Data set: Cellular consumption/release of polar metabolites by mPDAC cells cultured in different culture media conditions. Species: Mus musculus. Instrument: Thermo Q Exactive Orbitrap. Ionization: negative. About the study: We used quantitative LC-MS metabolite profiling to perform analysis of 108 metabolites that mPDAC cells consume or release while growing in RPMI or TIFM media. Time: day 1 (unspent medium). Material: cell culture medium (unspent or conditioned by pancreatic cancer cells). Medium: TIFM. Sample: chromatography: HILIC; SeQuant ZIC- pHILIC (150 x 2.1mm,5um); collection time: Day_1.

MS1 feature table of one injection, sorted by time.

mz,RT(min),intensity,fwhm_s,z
207.109,3.66,2.1e4,10,-
194.870,3.68,1.4e5,13,-
132.869,3.68,4.7e4,19,-
91.031,3.68,4.2e4,41,-
423.946,3.68,2.9e4,7,-
134.866,3.68,2.5e4,17,-
173.047,3.68,2.0e4,20,-
125.901,3.70,1.2e5,11,-
76.971,3.70,1.2e5,21,-
195.062,3.70,8.4e4,11,-
187.907,3.70,4.1e4,23,-
216.832,3.70,2.9e4,13,-
114.903,3.70,2.7e4,20,-
242.015,3.72,1.1e5,11,-
206.050,3.72,5.3e4,11,-
186.115,3.76,2.1e4,15,-
146.029,3.80,6.4e4,10,-
229.041,3.80,3.2e4,11,-
115.004,3.80,2.6e4,16,-
553.762,3.80,2.1e4,10,-
176.040,3.82,2.6e5,12,1
101.025,3.82,2.3e5,11,-
245.009,3.82,2.7e4,13,-
350.007,3.82,2.2e4,13,-
299.959,3.82,2.2e4,7,-
205.074,3.82,2.2e4,9,-
298.959,3.84,1.4e5,10,-
228.934,3.84,4.2e4,44,-
169.001,3.86,1.1e5,11,-
114.021,3.86,3.9e4,16,-
126.988,3.86,3.5e4,11,-
94.984,3.86,3.4e4,25,-
376.937,3.86,2.3e4,10,-
252.886,3.88,6.5e4,44,-
164.985,3.88,4.2e4,27,-
485.138,3.88,3.3e4,30,-
423.945,3.88,3.3e4,10,-
335.905,3.88,2.2e4,25,-
248.082,3.88,1.9e4,13,-
153.983,3.92,1.8e5,11,-
188.941,3.92,7.0e4,113,-
379.147,3.92,3.9e4,13,-
205.093,3.92,2.6e4,17,-
463.791,3.92,2.0e4,10,-
357.035,3.94,4.7e4,13,-
637.941,3.96,2.7e4,39,-
75.012,3.96,2.5e4,12,-
167.059,3.96,2.5e4,13,-
76.971,3.98,1.3e5,9,-
139.078,3.98,4.1e4,13,-
275.938,3.98,2.0e4,70,-
191.058,4.02,1.1e5,13,-
141.925,4.02,3.9e4,24,-
277.966,4.02,3.7e4,40,-
138.069,4.04,3.2e4,13,-
159.068,4.06,3.8e4,26,-
192.090,4.06,3.6e4,13,-
168.068,4.06,3.2e4,13,-
137.942,4.06,2.4e4,16,-
147.067,4.08,8.6e4,13,-
138.040,4.08,3.8e4,6,-
87.046,4.08,3.5e4,23,-
115.005,4.08,3.3e4,12,-
267.093,4.10,2.4e5,15,1
94.985,4.10,3.3e4,22,-
193.102,4.10,3.0e4,22,-
423.964,4.12,2.8e4,7,-
227.999,4.12,2.2e4,16,-
553.748,4.12,2.1e4,7,-
428.841,4.12,2.0e4,27,-
77.015,4.15,7.9e4,11,-
162.962,4.15,3.0e4,16,-
553.761,4.15,2.2e4,7,-
499.153,4.15,2.1e4,51,-
119.977,4.15,1.9e4,9,-
144.068,4.17,2.2e4,18,-
336.901,4.19,8.5e4,86,-
137.942,4.19,3.2e4,15,-
137.992,4.19,2.7e4,25,-
423.933,4.21,3.5e4,5,-
115.922,4.21,2.7e4,46,-
104.004,4.21,2.1e4,11,-
133.993,4.23,1.7e5,13,-
85.030,4.23,6.3e4,27,-
331.002,4.23,2.1e4,28,-
141.925,4.25,3.7e4,22,-
163.092,4.25,3.1e4,13,-
76.971,4.27,1.4e5,21,-
135.946,4.27,6.0e4,131,-
94.984,4.27,3.5e4,29,-
131.495,4.27,3.1e4,11,-
192.035,4.27,2.9e4,33,-
271.321,4.27,2.0e4,58,-
145.052,4.29,2.0e4,68,-
206.952,4.29,1.9e4,113,-
111.017,4.31,9.9e4,13,-
111.016,4.31,9.5e4,8,-
194.047,4.31,8.7e4,15,-
284.987,4.31,3.4e4,13,-
111.009,4.31,2.5e4,21,-
